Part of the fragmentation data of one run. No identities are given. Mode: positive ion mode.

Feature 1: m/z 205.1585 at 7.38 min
95.0859 [7]
107.0858 [21]
113.9639 [6]
119.0857 [11]
121.1012 [18]
135.1168 [6]
145.1010 [9]
149.0961 [12]
161.1323 [9]
163.1116 [100]
163.1479 [10]
164.1149 [8]
187.1480 [9]
205.1586 [20]

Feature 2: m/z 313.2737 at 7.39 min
55.0549 [9]
57.0342 [32]
57.0706 [100]
67.0549 [14]
69.0705 [16]
71.0861 [74]
81.0704 [25]
83.0860 [21]
85.1017 [45]
95.0859 [39]
97.1015 [12]
107.0858 [12]
109.1015 [19]
313.2776 [10]

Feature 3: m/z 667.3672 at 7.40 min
137.0574 [13]
197.0784 [31]
251.1254 [100]
252.1292 [6]
265.1411 [66]
266.1449 [6]
311.1466 [57]
365.1936 [60]
366.1973 [7]
379.2093 [72]
380.2127 [9]
425.2144 [18]
479.2616 [6]
493.2778 [17]

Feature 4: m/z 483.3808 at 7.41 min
81.0704 [4]
89.0600 [10]
95.0858 [15]
107.0857 [5]
109.1012 [9]
119.0855 [5]
121.1013 [6]
133.1015 [4]
135.1168 [6]
159.1168 [4]
191.1789 [5]
215.1800 [4]
357.2398 [3]
483.3827 [100]

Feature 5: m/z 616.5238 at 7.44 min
69.0709 [31]
81.0708 [55]
95.0864 [14]
100.0513 [22]
105.0342 [4]
112.0512 [6]
137.1331 [5]
274.2542 [14]
316.2768 [3]
344.2714 [100]
345.2744 [14]
356.2716 [6]
480.3973 [14]
616.5233 [16]

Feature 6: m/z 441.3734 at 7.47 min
63.9244 [35]
69.0706 [41]
81.0705 [60]
95.0860 [100]
107.0859 [61]
109.1016 [81]
121.1015 [63]
123.1172 [45]
133.1014 [39]
135.1171 [46]
147.1171 [37]
149.1327 [47]
163.1484 [37]
441.3734 [39]

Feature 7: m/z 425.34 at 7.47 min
69.0706 [38]
81.0705 [51]
95.0861 [100]
107.0860 [61]
109.1016 [78]
119.0858 [40]
121.1015 [60]
123.1171 [40]
133.1015 [41]
135.1170 [58]
147.1171 [43]
149.1327 [48]
161.1327 [42]
203.1798 [38]

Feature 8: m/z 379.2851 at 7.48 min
55.0551 [17]
67.0550 [78]
69.0706 [32]
79.0549 [18]
81.0705 [100]
83.0862 [19]
93.0705 [27]
95.0861 [90]
107.0860 [18]
109.1016 [46]
121.1015 [17]
123.1172 [19]
133.1015 [14]
135.1170 [11]

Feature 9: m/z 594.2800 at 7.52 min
447.2186 [5]
459.2183 [3]
460.2264 [16]
461.2335 [17]
462.2381 [8]
473.2364 [3]
492.2563 [4]
505.2216 [9]
506.2247 [4]
533.2571 [100]
534.2601 [62]
535.2633 [9]
564.2391 [4]
594.2814 [57]

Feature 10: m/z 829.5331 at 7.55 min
64.0135 [1]
64.0173 [2]
197.1157 [3]
325.1642 [5]
353.2311 [2]
463.2698 [1]
481.2798 [100]
482.2831 [17]
499.2885 [3]
655.4064 [46]
656.4092 [13]
829.5380 [5]

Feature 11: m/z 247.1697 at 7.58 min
93.0704 [16]
95.0861 [21]
105.0703 [14]
107.0860 [28]
119.0859 [36]
121.1015 [15]
131.0858 [16]
133.1014 [56]
145.1014 [31]
159.1170 [38]
173.1328 [19]
177.0912 [43]
201.1640 [100]
202.1675 [15]

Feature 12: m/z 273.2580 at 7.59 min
69.0705 [57]
81.0704 [34]
95.0860 [47]
107.0859 [40]
109.1015 [42]
121.1014 [44]
135.1169 [29]
149.1326 [48]
163.1481 [100]
177.1638 [33]
191.1795 [28]
203.1795 [23]
217.1950 [23]
273.2574 [26]

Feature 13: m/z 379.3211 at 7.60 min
55.0550 [36]
57.0706 [27]
67.0549 [70]
69.0705 [78]
79.0548 [40]
81.0705 [99]
83.0861 [67]
93.0703 [79]
95.0860 [100]
97.1016 [55]
107.0859 [53]
109.1015 [51]
121.1014 [90]
135.1169 [54]

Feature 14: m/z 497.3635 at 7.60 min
95.0859 [39]
107.0860 [30]
109.1015 [24]
119.0859 [46]
121.1014 [24]
133.1012 [33]
135.1170 [28]
147.1170 [29]
161.1325 [20]
189.1638 [100]
201.1639 [47]
203.1795 [32]
233.1538 [46]
497.3614 [25]

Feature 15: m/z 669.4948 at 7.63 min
60.0454 [3]
81.0709 [1]
95.0864 [1]
107.0866 [1]
109.1019 [1]
135.1172 [1]
200.1716 [1]
477.4309 [1]
507.4409 [25]
507.5166 [1]
508.4454 [5]
669.4946 [100]

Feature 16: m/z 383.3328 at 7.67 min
81.0707 [47]
93.0707 [27]
95.0862 [100]
107.0862 [45]
109.1018 [89]
121.1017 [65]
123.1174 [47]
135.1173 [58]
147.1172 [34]
149.1329 [66]
161.1329 [31]
163.1486 [35]
191.1799 [35]
383.3320 [29]

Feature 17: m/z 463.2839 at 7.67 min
67.0548 [1]
69.0705 [3]
81.0706 [4]
95.0861 [4]
107.0858 [1]
109.1014 [2]
121.1014 [2]
123.1170 [1]
131.0474 [7]
133.1012 [1]
147.1176 [2]
355.2255 [88]
356.2286 [16]
463.2813 [100]

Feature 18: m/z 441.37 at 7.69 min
69.0705 [39]
81.0705 [72]
93.0703 [32]
95.0860 [100]
107.0860 [52]
109.1016 [77]
121.1015 [55]
123.1171 [42]
135.1170 [46]
137.1326 [45]
147.1171 [31]
149.1327 [38]
381.3160 [31]
399.3263 [60]

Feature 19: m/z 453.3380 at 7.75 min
95.0863 [76]
107.0863 [46]
109.1019 [50]
119.0862 [33]
121.1019 [38]
135.1174 [31]
175.1488 [37]
189.1646 [64]
191.1802 [32]
203.1804 [48]
297.1861 [85]
435.3276 [100]
436.3311 [32]
453.3381 [51]

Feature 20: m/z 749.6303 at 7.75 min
706.6528 [1]
731.6220 [5]
732.6215 [4]
749.6303 [100]

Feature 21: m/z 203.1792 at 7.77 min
69.0704 [9]
81.0704 [10]
93.0700 [6]
95.0858 [33]
105.0701 [22]
107.0857 [20]
109.1013 [26]
119.0856 [39]
121.1013 [13]
133.1011 [58]
147.1167 [56]
161.1323 [28]
175.1479 [9]
203.1793 [100]

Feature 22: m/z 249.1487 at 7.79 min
69.0705 [15]
137.0598 [100]
151.0755 [16]
163.0754 [44]
165.0548 [21]
175.0755 [55]
176.0794 [7]
177.0910 [13]
178.0625 [8]
179.0704 [27]
189.0911 [27]
203.1796 [12]
231.1381 [13]
249.1486 [59]

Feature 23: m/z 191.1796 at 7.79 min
63.8964 [11]
69.0704 [20]
81.0703 [7]
83.0860 [11]
93.0702 [16]
95.0858 [60]
97.1016 [6]
107.0857 [31]
109.1013 [30]
121.1012 [60]
123.1169 [6]
135.1167 [50]
149.1322 [12]
191.1792 [100]

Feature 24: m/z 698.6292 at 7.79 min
57.0705 [15]
60.0450 [100]
67.0548 [22]
69.0704 [18]
81.0703 [33]
83.0859 [18]
95.0858 [33]
97.1015 [17]
109.1013 [20]
119.0856 [14]
133.1012 [14]
262.2526 [64]
280.2631 [36]
298.2735 [14]

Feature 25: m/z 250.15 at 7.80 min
69.0706 [16]
137.0599 [100]
138.0633 [14]
151.0756 [18]
163.0756 [42]
164.0790 [9]
165.0549 [21]
175.0756 [55]
176.0793 [12]
177.0914 [12]
179.0705 [25]
189.0912 [26]
231.1382 [12]
250.1523 [16]

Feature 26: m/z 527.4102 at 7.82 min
69.0707 [1]
81.0709 [1]
83.0112 [2]
89.0606 [2]
95.0864 [1]
109.1021 [2]
135.1174 [1]
175.1498 [1]
189.1650 [2]
237.0434 [1]
467.3924 [18]
468.3954 [4]
509.4026 [1]
527.4102 [100]

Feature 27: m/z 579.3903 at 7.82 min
71.0864 [1]
81.0708 [1]
83.0864 [1]
85.1021 [1]
95.0863 [3]
107.0863 [1]
109.1021 [2]
119.0860 [1]
267.1216 [30]
268.1258 [1]
295.1901 [3]
313.2757 [3]
323.1477 [10]
579.3901 [100]

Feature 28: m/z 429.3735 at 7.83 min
69.0706 [18]
81.0704 [15]
83.0861 [15]
95.0860 [22]
97.0652 [36]
107.0859 [16]
109.0652 [28]
109.1015 [20]
121.1015 [16]
123.1170 [9]
135.1170 [13]
149.1326 [29]
163.1482 [100]
191.1796 [11]

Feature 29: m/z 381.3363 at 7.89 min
55.0550 [32]
57.0706 [77]
67.0549 [58]
69.0705 [75]
71.0861 [54]
81.0704 [100]
83.0860 [74]
93.0703 [34]
95.0859 [100]
97.1016 [49]
107.0858 [34]
109.1014 [55]
121.1014 [51]
135.1169 [43]

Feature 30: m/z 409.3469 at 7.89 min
69.0706 [52]
81.0705 [59]
83.0861 [31]
95.0860 [100]
107.0859 [41]
109.1016 [74]
121.1015 [61]
123.1171 [38]
135.1171 [37]
147.1169 [39]
149.1327 [44]
161.1325 [41]
163.1483 [32]
189.1640 [31]

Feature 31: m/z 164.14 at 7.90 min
55.9352 [1]
71.9300 [1]
72.9377 [27]
89.9404 [2]
90.9482 [8]
99.9484 [2]
107.0858 [2]
113.9640 [100]
114.9670 [2]
115.9432 [3]
131.9744 [24]
133.9536 [2]
154.9902 [2]
164.1435 [98]

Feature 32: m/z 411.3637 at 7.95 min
69.0706 [77]
81.0705 [92]
83.0861 [46]
95.0860 [100]
105.0703 [40]
107.0860 [55]
109.1016 [65]
121.1015 [56]
123.1171 [35]
133.1013 [41]
135.1171 [40]
147.1170 [37]
157.1012 [36]
159.1169 [37]

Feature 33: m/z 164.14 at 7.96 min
55.9352 [1]
72.9379 [23]
89.9406 [1]
90.9483 [8]
99.9485 [2]
107.0860 [2]
113.9642 [84]
114.9658 [2]
115.9434 [2]
122.0716 [1]
131.9746 [21]
133.9538 [2]
154.9905 [1]
164.1437 [100]

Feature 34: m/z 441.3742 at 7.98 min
55.0551 [35]
57.0708 [56]
69.0707 [75]
81.0706 [72]
83.0863 [51]
93.0706 [40]
95.0862 [100]
97.1018 [42]
107.0862 [59]
109.1019 [70]
121.1016 [64]
123.1173 [37]
135.1173 [51]
149.1330 [38]

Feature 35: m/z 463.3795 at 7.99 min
57.0707 [40]
69.0706 [43]
71.0862 [33]
81.0705 [20]
83.0861 [39]
95.0860 [20]
97.1017 [24]
137.0598 [32]
139.0755 [47]
151.0755 [21]
165.0547 [25]
177.0912 [100]
179.0705 [28]
445.3682 [37]

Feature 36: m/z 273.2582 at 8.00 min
69.0706 [32]
81.0705 [77]
83.0861 [22]
93.0704 [29]
95.0860 [100]
107.0860 [61]
109.1015 [81]
121.1014 [45]
123.1171 [45]
135.1169 [50]
149.1326 [73]
163.1482 [67]
177.1639 [27]
273.2580 [37]

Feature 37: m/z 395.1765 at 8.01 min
57.0709 [5]
69.0709 [6]
81.0709 [5]
83.0864 [4]
95.0865 [5]
96.0818 [3]
98.0974 [100]
99.1007 [4]
109.1022 [4]
145.1020 [3]
147.1175 [3]
182.1550 [17]
311.1191 [55]
312.1222 [6]

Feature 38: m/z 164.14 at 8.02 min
63.9850 [2]
72.9377 [18]
81.0704 [1]
90.9481 [6]
99.9483 [2]
107.0858 [3]
113.9639 [64]
114.9664 [2]
115.9431 [1]
122.0715 [1]
131.9742 [16]
135.1041 [1]
154.9903 [1]
164.1433 [100]

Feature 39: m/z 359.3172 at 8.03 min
55.0552 [11]
57.0344 [7]
57.0708 [100]
67.0551 [20]
69.0708 [16]
71.0864 [83]
81.0707 [37]
83.0863 [18]
85.1020 [50]
95.0863 [56]
97.1020 [17]
107.0863 [6]
109.1018 [29]
123.1177 [11]

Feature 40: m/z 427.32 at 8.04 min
57.0706 [19]
64.0590 [19]
69.0706 [59]
81.0705 [100]
83.0861 [31]
95.0860 [56]
107.0859 [31]
109.1015 [53]
121.1016 [27]
123.1172 [21]
133.1013 [19]
135.1170 [29]
147.1168 [18]
161.1324 [16]

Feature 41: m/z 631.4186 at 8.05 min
67.0554 [7]
69.0710 [8]
81.0710 [10]
83.0866 [7]
93.0710 [6]
95.0867 [10]
109.1023 [7]
121.1023 [5]
135.1179 [5]
293.1382 [100]
294.1415 [10]
339.2913 [9]
349.1649 [22]
631.4197 [40]

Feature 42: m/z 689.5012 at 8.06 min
67.0553 [4]
69.0710 [5]
81.0707 [7]
83.0867 [5]
89.0608 [4]
95.0865 [7]
109.1022 [4]
121.1023 [4]
351.2156 [17]
353.2315 [36]
354.2361 [4]
407.2437 [6]
409.2585 [14]
689.5008 [100]

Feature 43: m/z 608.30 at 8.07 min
447.2182 [5]
459.2181 [4]
460.2264 [16]
461.2343 [25]
462.2396 [13]
473.2367 [5]
474.2409 [4]
505.2207 [4]
547.2736 [100]
548.2769 [95]
549.2797 [14]
575.2700 [4]
576.2722 [4]
608.2984 [51]

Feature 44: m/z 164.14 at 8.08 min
64.0260 [3]
72.9380 [28]
81.0456 [2]
89.9407 [2]
90.9485 [10]
99.9488 [2]
107.0863 [3]
113.9644 [100]
114.9660 [2]
115.9439 [2]
122.0720 [4]
131.9749 [25]
135.1047 [2]
137.0970 [2]

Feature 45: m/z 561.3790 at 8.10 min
57.0708 [4]
69.0708 [3]
71.0864 [3]
81.0708 [3]
83.0862 [3]
85.1020 [2]
95.0863 [5]
109.1020 [3]
121.0653 [2]
249.1107 [66]
250.1133 [6]
305.1370 [16]
313.2758 [5]
561.3790 [100]

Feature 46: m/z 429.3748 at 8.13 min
55.0553 [22]
57.0710 [24]
69.0710 [43]
71.0867 [15]
81.0710 [24]
83.0866 [100]
95.0866 [27]
97.1024 [16]
107.0865 [15]
109.1022 [19]
121.1021 [17]
135.1179 [15]
165.0921 [17]
311.2968 [24]

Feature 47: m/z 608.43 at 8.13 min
57.0710 [1]
67.0553 [1]
69.0710 [1]
71.0868 [1]
81.0709 [2]
95.0866 [2]
109.1023 [1]
117.0346 [3]
145.0295 [36]
146.0328 [5]
149.0606 [1]
177.0559 [100]
178.0593 [18]
548.2784 [2]

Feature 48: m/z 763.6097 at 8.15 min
81.0708 [3]
95.0865 [3]
109.1022 [2]
184.0747 [2]
236.1501 [7]
249.1478 [2]
463.4147 [16]
464.4193 [3]
500.3971 [3]
549.4536 [2]
727.5925 [4]
745.5986 [100]
746.6021 [31]
763.6122 [49]

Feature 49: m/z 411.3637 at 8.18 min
57.0707 [26]
69.0706 [100]
81.0705 [44]
83.0861 [49]
95.0860 [72]
107.0860 [38]
109.1016 [56]
119.0859 [20]
121.1015 [36]
123.1172 [21]
133.1014 [21]
135.1171 [30]
147.1169 [20]
149.1327 [21]

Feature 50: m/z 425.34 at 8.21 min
81.0707 [44]
95.0863 [100]
107.0863 [43]
109.1018 [77]
119.0861 [32]
121.1018 [59]
123.1174 [44]
133.1016 [31]
135.1173 [45]
147.1174 [34]
149.1331 [44]
163.1487 [32]
191.1799 [43]
203.1802 [38]

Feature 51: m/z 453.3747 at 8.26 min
81.0704 [42]
95.0859 [100]
107.0858 [39]
109.1014 [60]
119.0855 [44]
121.1013 [45]
123.1169 [29]
133.1010 [34]
161.1323 [30]
175.1479 [31]
177.1637 [28]
187.0365 [40]
189.1636 [49]
203.1792 [51]

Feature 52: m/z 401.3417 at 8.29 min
57.0706 [31]
69.0705 [36]
81.0704 [82]
83.0860 [38]
95.0859 [100]
97.1016 [29]
107.0858 [27]
109.1014 [46]
135.1168 [28]
159.1169 [36]
175.1118 [53]
283.2630 [93]
383.3307 [46]
401.3418 [71]

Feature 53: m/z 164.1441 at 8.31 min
54.0350 [1]
72.9383 [3]
81.0460 [1]
90.9489 [1]
107.0866 [1]
113.9649 [12]
122.0726 [2]
124.0884 [1]
131.9754 [3]
135.1057 [1]
136.0882 [1]
137.0978 [1]
149.1210 [1]
164.1448 [100]

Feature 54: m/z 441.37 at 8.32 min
69.0711 [22]
81.0710 [31]
95.0867 [95]
96.0900 [25]
107.0867 [30]
109.1024 [45]
121.1024 [37]
123.1179 [28]
133.1022 [18]
135.1180 [34]
137.1335 [19]
149.1338 [21]
422.3537 [30]
441.3729 [100]

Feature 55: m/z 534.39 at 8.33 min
67.0554 [1]
69.0710 [1]
81.0712 [2]
95.0866 [2]
117.0348 [3]
121.1026 [1]
145.0299 [40]
146.0330 [5]
149.0611 [1]
177.0564 [100]
178.0598 [20]

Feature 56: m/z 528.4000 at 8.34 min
63.9550 [3]
83.0863 [1]
89.0605 [1]
97.1020 [1]
125.0970 [1]
243.1216 [3]
528.3983 [100]

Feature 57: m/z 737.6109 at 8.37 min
69.0707 [3]
95.0861 [3]
133.0263 [4]
165.0914 [79]
165.1279 [3]
166.0945 [5]
236.1496 [14]
276.1339 [5]
307.2285 [3]
357.2067 [27]
358.2107 [4]
474.3788 [5]
623.5049 [100]
624.5079 [29]

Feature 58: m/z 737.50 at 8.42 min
81.0709 [4]
133.0269 [41]
165.0921 [81]
166.0954 [4]
236.1506 [12]
276.1349 [53]
277.1390 [6]
325.0714 [4]
357.2082 [27]
474.3829 [6]
623.5075 [100]
624.5115 [27]
719.4904 [10]
737.4982 [33]

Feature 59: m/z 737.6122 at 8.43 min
64.0900 [4]
95.0873 [4]
133.0278 [38]
165.0909 [90]
166.0965 [5]
236.1492 [13]
276.1330 [55]
277.1374 [8]
357.2057 [25]
474.3800 [6]
623.5034 [100]
624.5067 [33]
719.4847 [13]
720.4900 [4]

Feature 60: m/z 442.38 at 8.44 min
69.0711 [37]
81.0711 [62]
83.0868 [28]
93.0711 [27]
95.0868 [100]
107.0867 [55]
109.1024 [93]
121.1024 [55]
123.1180 [50]
135.1180 [37]
147.1182 [28]
149.1337 [43]
161.1339 [24]
163.1496 [30]

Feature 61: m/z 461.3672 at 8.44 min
57.0711 [100]
69.0711 [62]
71.0867 [76]
81.0711 [67]
83.0867 [42]
85.1024 [44]
95.0868 [58]
97.1024 [37]
105.0017 [52]
119.0173 [80]
137.0609 [75]
173.0977 [61]
187.1132 [59]
311.2970 [78]

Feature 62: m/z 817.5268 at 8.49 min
81.0709 [5]
93.0708 [3]
95.0863 [5]
107.0864 [5]
109.1017 [4]
133.1023 [3]
189.1646 [5]
275.1629 [9]
331.1900 [4]
375.1796 [100]
376.1831 [12]
565.3524 [18]
566.3543 [6]
817.5257 [55]

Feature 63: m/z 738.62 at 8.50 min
69.0708 [3]
81.0708 [4]
95.0862 [4]
144.1026 [4]
165.0918 [100]
166.0951 [16]
236.1501 [15]
357.2076 [22]
358.2115 [7]
474.3814 [8]
623.5066 [65]
624.5096 [50]
625.5108 [7]
738.6187 [3]

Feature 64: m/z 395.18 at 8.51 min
57.0710 [8]
69.0710 [7]
81.0710 [8]
83.0866 [8]
95.0867 [6]
98.0975 [100]
99.1009 [5]
107.0866 [3]
109.1022 [4]
121.1019 [3]
145.1022 [3]
182.1552 [15]
311.1195 [49]
312.1217 [6]

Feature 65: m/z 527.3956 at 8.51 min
57.0709 [3]
63.9330 [5]
63.9368 [3]
69.0710 [1]
71.0866 [2]
81.0707 [2]
89.0608 [19]
95.0868 [2]
107.0866 [1]
109.1022 [1]
133.0868 [8]
243.1221 [1]
299.2004 [4]
527.3961 [100]

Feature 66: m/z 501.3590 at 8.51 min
57.0709 [64]
69.0709 [61]
71.0867 [32]
81.0710 [89]
83.0865 [29]
85.1023 [30]
93.0711 [27]
95.0865 [100]
107.0868 [25]
109.1027 [71]
123.1181 [67]
133.1024 [23]
151.1131 [63]
375.2874 [95]

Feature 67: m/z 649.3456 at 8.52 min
459.2218 [6]
460.2280 [9]
461.2372 [17]
462.2428 [3]
473.2392 [5]
487.2567 [3]
533.2599 [18]
534.2616 [4]
575.2687 [3]
589.3231 [100]
590.3263 [28]
593.2814 [13]
594.2847 [3]
649.3469 [36]

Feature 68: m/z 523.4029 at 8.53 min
57.0712 [21]
69.0710 [12]
71.0867 [25]
81.0713 [16]
85.1024 [14]
89.0610 [15]
95.0866 [15]
109.1025 [12]
127.0765 [14]
129.0557 [13]
135.1179 [9]
311.2974 [100]
312.3013 [43]
523.4014 [53]

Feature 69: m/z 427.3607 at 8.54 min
55.0553 [26]
57.0710 [13]
69.0710 [38]
71.0866 [9]
81.0710 [16]
83.0866 [100]
84.0899 [6]
95.0866 [7]
97.1022 [12]
107.0866 [6]
109.1023 [6]
135.1178 [4]
409.3490 [5]
427.3593 [9]

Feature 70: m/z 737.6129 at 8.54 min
69.0709 [3]
95.0866 [3]
165.0922 [100]
165.1283 [3]
166.0954 [6]
203.1080 [2]
205.1241 [3]
236.1508 [7]
307.2291 [4]
357.2083 [15]
358.2119 [2]
474.3819 [3]
623.5081 [63]
624.5118 [20]

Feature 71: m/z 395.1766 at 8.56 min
57.0709 [5]
69.0708 [4]
81.0708 [5]
83.0863 [3]
89.0608 [3]
95.0865 [6]
98.0973 [100]
99.1005 [5]
109.1019 [3]
182.1550 [18]
294.0923 [2]
311.1188 [57]
312.1212 [7]
395.1778 [3]

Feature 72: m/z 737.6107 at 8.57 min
69.0709 [2]
81.0709 [3]
83.0863 [2]
95.0865 [3]
165.0919 [100]
166.0952 [14]
205.1232 [2]
236.1507 [10]
357.2076 [14]
358.2126 [4]
474.3822 [3]
623.5073 [44]
624.5103 [34]
625.5132 [5]

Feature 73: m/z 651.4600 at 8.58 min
60.0454 [13]
67.0551 [7]
69.0708 [7]
79.0551 [3]
81.0708 [12]
83.0864 [7]
93.0709 [6]
95.0863 [12]
109.1021 [8]
145.0289 [27]
177.0554 [100]
317.2106 [18]
373.2373 [6]
651.4644 [94]

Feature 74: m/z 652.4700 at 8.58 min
60.0454 [4]
67.0551 [3]
69.0707 [3]
81.0707 [6]
95.0864 [6]
109.1020 [3]
117.0341 [3]
121.1017 [4]
145.0289 [28]
177.0553 [100]
178.0589 [6]
311.2960 [3]
317.2099 [8]
652.4680 [20]

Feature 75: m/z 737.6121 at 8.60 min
64.0951 [4]
81.0709 [2]
95.0866 [2]
165.0919 [100]
165.1283 [2]
166.0955 [6]
205.1232 [2]
236.1505 [5]
307.2273 [3]
357.2079 [14]
358.2118 [2]
474.3802 [2]
623.5068 [53]
624.5100 [16]

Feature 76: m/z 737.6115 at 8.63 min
64.0124 [4]
69.0708 [3]
81.0708 [3]
95.0866 [3]
165.0918 [100]
166.0951 [13]
236.1501 [10]
357.2075 [15]
358.2121 [4]
456.3718 [3]
474.3805 [4]
623.5063 [49]
624.5099 [37]
625.5143 [6]

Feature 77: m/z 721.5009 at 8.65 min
81.0700 [2]
120.0182 [3]
133.0258 [83]
134.0288 [2]
204.1118 [2]
217.1194 [2]
232.1441 [2]
276.1327 [100]
277.1360 [7]
468.3570 [8]
469.3604 [2]
703.4895 [9]
704.4924 [3]
721.4982 [27]

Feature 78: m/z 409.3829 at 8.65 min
69.0704 [26]
81.0703 [49]
95.0858 [100]
107.0857 [47]
109.1013 [93]
121.1012 [62]
123.1169 [46]
135.1166 [53]
137.1324 [30]
147.1164 [26]
149.1323 [66]
161.1321 [28]
163.1479 [41]
191.1792 [46]

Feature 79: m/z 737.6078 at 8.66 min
69.0705 [3]
81.0704 [3]
95.0857 [3]
165.0909 [100]
165.1274 [3]
166.0941 [7]
205.1219 [3]
236.1489 [6]
307.2259 [3]
357.2055 [12]
358.2091 [3]
474.3773 [3]
623.5029 [52]
624.5065 [17]

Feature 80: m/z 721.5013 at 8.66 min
95.0859 [2]
101.0710 [2]
120.0182 [4]
133.0259 [88]
134.0291 [6]
204.1121 [2]
217.1195 [3]
276.1329 [100]
277.1364 [24]
468.3569 [7]
469.3589 [4]
703.4884 [5]
704.4936 [7]
721.4996 [20]

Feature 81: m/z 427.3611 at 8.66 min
57.0711 [48]
69.0711 [71]
71.0867 [39]
81.0711 [92]
83.0866 [59]
95.0867 [100]
107.0867 [38]
109.1024 [64]
121.1023 [48]
135.1180 [65]
137.0608 [90]
149.1336 [43]
165.0925 [42]
427.3598 [52]

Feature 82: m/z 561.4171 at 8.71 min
67.0550 [1]
69.0704 [1]
81.0705 [3]
95.0863 [3]
109.1016 [2]
117.0338 [2]
145.0287 [34]
146.0321 [2]
149.0603 [2]
177.0550 [100]
178.0583 [6]

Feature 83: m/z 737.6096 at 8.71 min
81.0703 [3]
83.0860 [3]
95.0860 [4]
164.0832 [3]
165.0912 [100]
165.1277 [5]
166.0946 [5]
205.1228 [4]
236.1490 [6]
307.2272 [4]
357.2062 [9]
474.3770 [2]
623.5041 [43]
624.5070 [13]

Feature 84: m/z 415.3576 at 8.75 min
57.0707 [16]
63.9852 [11]
69.0705 [13]
71.0862 [15]
81.0705 [11]
83.0860 [14]
85.1016 [9]
95.0860 [23]
97.1017 [11]
109.1014 [13]
151.0754 [100]
177.0911 [27]
191.1066 [28]
205.1218 [13]

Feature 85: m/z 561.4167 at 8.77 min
57.0710 [3]
67.0553 [3]
69.0710 [3]
81.0712 [5]
83.0867 [3]
95.0871 [5]
107.0868 [3]
117.0347 [3]
121.1026 [2]
133.1026 [2]
145.0297 [38]
146.0330 [2]
177.0562 [100]
178.0594 [7]

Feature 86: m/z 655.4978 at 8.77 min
57.0711 [19]
67.0556 [23]
69.0712 [17]
71.0867 [14]
81.0711 [26]
83.0868 [7]
89.0610 [19]
95.0868 [28]
109.1024 [60]
121.1027 [8]
123.1184 [7]
311.2969 [100]
312.3006 [31]
655.4989 [85]

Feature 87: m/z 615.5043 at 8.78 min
67.0554 [71]
69.0711 [71]
81.0711 [98]
83.0867 [46]
89.0610 [75]
93.0711 [60]
95.0868 [100]
105.0711 [39]
107.0867 [55]
109.1024 [57]
119.0869 [44]
121.1023 [56]
133.1025 [42]
135.1181 [51]

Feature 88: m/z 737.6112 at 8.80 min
81.0706 [4]
95.0862 [4]
107.0861 [3]
109.1019 [4]
164.0835 [3]
165.0914 [100]
165.1275 [6]
166.0949 [7]
205.1224 [4]
236.1492 [10]
307.2281 [6]
474.3803 [4]
623.5039 [11]
624.5077 [4]

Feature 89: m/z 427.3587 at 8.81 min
55.0551 [29]
57.0707 [16]
69.0706 [39]
71.0863 [9]
81.0706 [13]
83.0862 [100]
84.0893 [5]
95.0861 [9]
97.1017 [14]
107.0860 [6]
109.1015 [8]
147.1175 [4]
165.0910 [11]
187.1478 [4]

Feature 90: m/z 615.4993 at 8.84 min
67.0550 [76]
69.0706 [56]
71.0862 [45]
81.0705 [100]
83.0861 [42]
89.0603 [81]
93.0705 [63]
95.0861 [92]
107.0860 [57]
109.1017 [52]
119.0859 [50]
121.1014 [63]
135.1170 [45]
161.1328 [36]

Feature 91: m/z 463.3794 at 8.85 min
57.0706 [35]
69.0705 [42]
71.0862 [25]
81.0705 [17]
83.0861 [33]
97.1016 [23]
137.0598 [29]
139.0753 [49]
151.0755 [19]
165.0546 [24]
177.0911 [100]
179.0704 [18]
417.3719 [19]
445.3675 [31]

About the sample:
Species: Euphorbiaceae
MS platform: Q-Exactive Plus
Preparation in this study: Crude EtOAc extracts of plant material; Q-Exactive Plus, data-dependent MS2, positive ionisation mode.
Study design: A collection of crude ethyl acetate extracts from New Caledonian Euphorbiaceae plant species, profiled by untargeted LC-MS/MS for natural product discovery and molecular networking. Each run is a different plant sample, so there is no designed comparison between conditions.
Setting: New Caledonia
Material: plant crude extract
Method: Q-Exactive Plus, ddMS2, positive mode
Extract: ethyl acetate
Dataset: New Caledonian Euphorbiaceae part1
Tags: euphorbiaceae, new-caledonia
